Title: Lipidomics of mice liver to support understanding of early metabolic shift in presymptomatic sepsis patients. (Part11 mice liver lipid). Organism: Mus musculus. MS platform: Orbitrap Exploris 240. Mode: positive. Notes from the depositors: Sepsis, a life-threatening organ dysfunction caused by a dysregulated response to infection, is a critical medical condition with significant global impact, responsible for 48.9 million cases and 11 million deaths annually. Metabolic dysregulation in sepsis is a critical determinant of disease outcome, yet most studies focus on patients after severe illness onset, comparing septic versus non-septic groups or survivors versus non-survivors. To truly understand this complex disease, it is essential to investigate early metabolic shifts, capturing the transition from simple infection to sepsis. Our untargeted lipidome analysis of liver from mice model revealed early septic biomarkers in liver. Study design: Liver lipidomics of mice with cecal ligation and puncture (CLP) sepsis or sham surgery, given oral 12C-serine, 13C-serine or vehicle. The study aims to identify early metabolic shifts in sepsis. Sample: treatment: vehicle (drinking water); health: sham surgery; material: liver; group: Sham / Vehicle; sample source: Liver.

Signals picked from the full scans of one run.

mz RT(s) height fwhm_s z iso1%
1148.493 817 1.8e6 3 - -
1168.255 817 1.7e6 5 1 115
1173.339 817 1.4e6 4 - -
1148.461 817 1.2e6 3 - -
822.658 817 1.1e6 3 2 90
1167.256 817 1.1e6 4 - -
898.637 817 1.1e6 4 - -
1113.288 817 8.0e5 3 - -
897.634 817 7.8e5 6 - -
1251.283 817 7.4e5 8 1 81
965.624 817 7.4e5 5 - -
227.450 817 7.1e5 4 - -
355.070 817 7.0e5 5 - -
811.607 817 6.8e5 6 - -
285.010 817 6.2e5 4 - -
438.379 817 5.0e5 5 - -
268.979 817 4.5e5 4 - -
844.645 817 4.3e5 4 - -
610.184 817 3.4e5 14 - -
825.622 817 2.1e6 3 1 59
738.549 817 1.9e6 63 - -
1187.353 817 1.7e6 5 - -
790.631 817 1.6e6 4 1 48
1195.220 817 9.6e5 4 1 87
819.650 817 8.4e5 3 - -
827.671 817 4.9e5 6 - -
810.152 817 4.6e5 3 - -
684.203 817 4.1e5 60 - -
1378.158 818 1.4e6 2 1 77
877.638 818 1.2e6 5 1 51
1194.220 818 7.3e5 8 - -
838.629 818 6.5e5 6 - -
939.609 818 5.9e5 3 - -
693.565 819 7.7e5 3 - -
817.193 819 4.4e5 2 - -
1192.309 819 1.7e6 4 1 50
814.284 819 1.4e6 4 1 77
628.588 819 9.9e5 3 - -
1073.308 819 4.2e5 10 - -
659.483 819 4.0e5 3 - -
